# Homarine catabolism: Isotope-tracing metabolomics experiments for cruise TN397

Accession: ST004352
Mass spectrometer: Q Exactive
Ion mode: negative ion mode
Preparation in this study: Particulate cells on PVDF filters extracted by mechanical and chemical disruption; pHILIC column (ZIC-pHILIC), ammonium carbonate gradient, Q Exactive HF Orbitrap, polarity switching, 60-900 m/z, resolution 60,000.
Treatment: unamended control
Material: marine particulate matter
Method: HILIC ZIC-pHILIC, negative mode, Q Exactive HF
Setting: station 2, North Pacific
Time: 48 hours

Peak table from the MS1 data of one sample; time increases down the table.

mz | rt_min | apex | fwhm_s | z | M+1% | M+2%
182.824 | 8.28 | 2.8e5 | 26 | - | - | -
301.889 | 8.28 | 2.7e5 | 14 | - | - | -
168.049 | 8.28 | 1.4e5 | 145 | - | - | -
101.035 | 8.28 | 1.1e5 | 18 | - | - | -
292.005 | 8.28 | 9.7e4 | 32 | - | - | -
158.844 | 8.28 | 8.8e4 | 14 | - | - | -
78.905 | 8.28 | 8.3e4 | 19 | - | - | -
214.080 | 8.30 | 1.0e5 | 10 | - | - | -
301.683 | 8.30 | 9.8e4 | 44 | - | - | -
216.089 | 8.31 | 7.9e4 | 10 | - | - | -
129.055 | 8.31 | 7.0e4 | 25 | - | - | -
96.976 | 8.33 | 4.1e5 | 299 | - | - | -
152.995 | 8.33 | 3.4e5 | 12 | - | - | -
156.997 | 8.33 | 1.8e5 | 8 | - | - | -
180.826 | 8.33 | 1.3e5 | 26 | - | - | -
61.036 | 8.34 | 1.7e5 | 27 | - | - | -
89.013 | 8.34 | 1.6e5 | 13 | - | - | -
172.062 | 8.34 | 1.3e5 | 10 | - | - | -
176.904 | 8.34 | 9.9e4 | 29 | - | - | -
152.001 | 8.34 | 7.3e4 | 7 | - | - | -
79.956 | 8.34 | 6.4e4 | 9 | - | - | -
187.062 | 8.36 | 1.0e5 | 11 | - | - | -
119.060 | 8.36 | 1.0e5 | 11 | - | - | -
107.037 | 8.36 | 1.0e5 | 22 | - | - | -
133.040 | 8.36 | 9.4e4 | 23 | - | - | -
133.059 | 8.36 | 9.1e4 | 9 | - | - | -
202.073 | 8.36 | 8.9e4 | 17 | - | - | -
225.089 | 8.36 | 7.3e4 | 5 | - | - | -
96.911 | 8.37 | 1.2e5 | 35 | - | - | -
253.884 | 8.37 | 9.5e4 | 33 | - | - | -
305.679 | 8.37 | 6.6e4 | 24 | - | - | -
66.009 | 8.39 | 3.6e5 | 8 | - | - | -
178.844 | 8.39 | 3.6e5 | 40 | - | - | -
91.021 | 8.39 | 2.6e5 | 4 | - | - | -
201.078 | 8.39 | 1.0e5 | 9 | - | - | -
174.078 | 8.39 | 1.0e5 | 9 | - | - | -
152.046 | 8.39 | 8.6e4 | 8 | - | - | -
123.019 | 8.39 | 7.0e4 | 64 | - | - | -
94.931 | 8.39 | 6.3e4 | 4 | - | - | -
122.071 | 8.39 | 6.2e4 | 10 | - | - | -
115.050 | 8.39 | 5.3e4 | 6 | - | - | -
61.998 | 8.40 | 1.6e5 | 53 | - | - | -
78.954 | 8.40 | 1.2e5 | 11 | - | - | -
135.067 | 8.40 | 1.1e5 | 11 | - | - | -
293.177 | 8.40 | 5.8e4 | 12 | - | - | -
123.876 | 8.40 | 4.3e4 | 13 | - | - | -
119.024 | 8.42 | 1.1e5 | 11 | - | - | -
184.062 | 8.42 | 9.2e4 | 12 | - | - | -
151.062 | 8.42 | 6.6e4 | 8 | - | - | -
185.083 | 8.42 | 5.0e4 | 9 | - | - | -
116.024 | 8.44 | 1.5e5 | 18 | - | - | -
218.896 | 8.44 | 9.7e4 | 31 | - | - | -
137.046 | 8.44 | 7.1e4 | 9 | - | - | -
284.268 | 8.44 | 5.7e4 | 5 | - | - | -
78.905 | 8.44 | 5.3e4 | 12 | - | - | -
77.968 | 8.44 | 4.5e4 | 9 | - | - | -
184.822 | 8.45 | 1.4e5 | 31 | - | - | -
330.862 | 8.45 | 8.0e4 | 31 | - | - | -
101.035 | 8.45 | 7.2e4 | 35 | - | - | -
127.050 | 8.45 | 7.1e4 | 52 | - | - | -
138.030 | 8.45 | 7.0e4 | 49 | - | - | -
358.874 | 8.45 | 6.4e4 | 12 | - | - | -
123.922 | 8.45 | 5.4e4 | 11 | - | - | -
214.081 | 8.47 | 1.1e5 | 14 | - | - | -
255.882 | 8.47 | 9.3e4 | 28 | - | - | -
100.003 | 8.47 | 4.9e4 | 6 | - | - | -
88.003 | 8.48 | 8.9e4 | 30 | - | - | -
211.912 | 8.48 | 7.0e4 | 9 | - | - | -
248.766 | 8.48 | 6.0e4 | 9 | - | - | -
138.019 | 8.50 | 8.4e4 | 46 | - | - | -
61.002 | 8.51 | 3.1e5 | 5 | - | - | -
91.021 | 8.51 | 2.9e5 | 43 | - | - | -
115.075 | 8.53 | 2.5e5 | 65 | - | - | -
74.993 | 8.53 | 1.7e5 | 61 | - | - | -
256.879 | 8.53 | 6.1e4 | 15 | - | - | -
95.060 | 8.53 | 5.6e4 | 6 | - | - | -
136.039 | 8.56 | 1.6e5 | 12 | - | - | -
173.046 | 8.56 | 8.2e4 | 32 | - | - | -
284.268 | 8.56 | 6.0e4 | 31 | - | - | -
146.045 | 8.56 | 4.9e4 | 11 | - | - | -
138.066 | 8.57 | 2.4e5 | 6 | - | - | -
160.062 | 8.57 | 8.9e4 | 21 | - | - | -
210.078 | 8.57 | 8.1e4 | 15 | - | - | -
73.016 | 8.57 | 7.5e4 | 50 | - | - | -
188.093 | 8.57 | 5.7e4 | 7 | - | - | -
105.018 | 8.57 | 4.9e4 | 17 | - | - | -
169.051 | 8.57 | 4.9e4 | 5 | - | - | -
115.003 | 8.57 | 4.7e4 | 11 | - | - | -
162.067 | 8.59 | 2.1e5 | 8 | - | - | -
232.950 | 8.59 | 6.9e4 | 39 | - | - | -
79.956 | 8.59 | 4.7e4 | 5 | - | - | -
90.970 | 8.60 | 1.7e5 | 49 | - | - | -
76.003 | 8.60 | 1.5e5 | 18 | - | - | -
125.035 | 8.60 | 1.4e5 | 42 | - | - | -
160.051 | 8.60 | 1.1e5 | 13 | - | - | -
202.073 | 8.60 | 1.1e5 | 8 | - | - | -
158.046 | 8.60 | 9.6e4 | 8 | - | - | -
136.990 | 8.60 | 9.2e4 | 11 | - | - | -
214.081 | 8.60 | 8.7e4 | 17 | - | - | -
185.083 | 8.60 | 8.6e4 | 7 | - | - | -
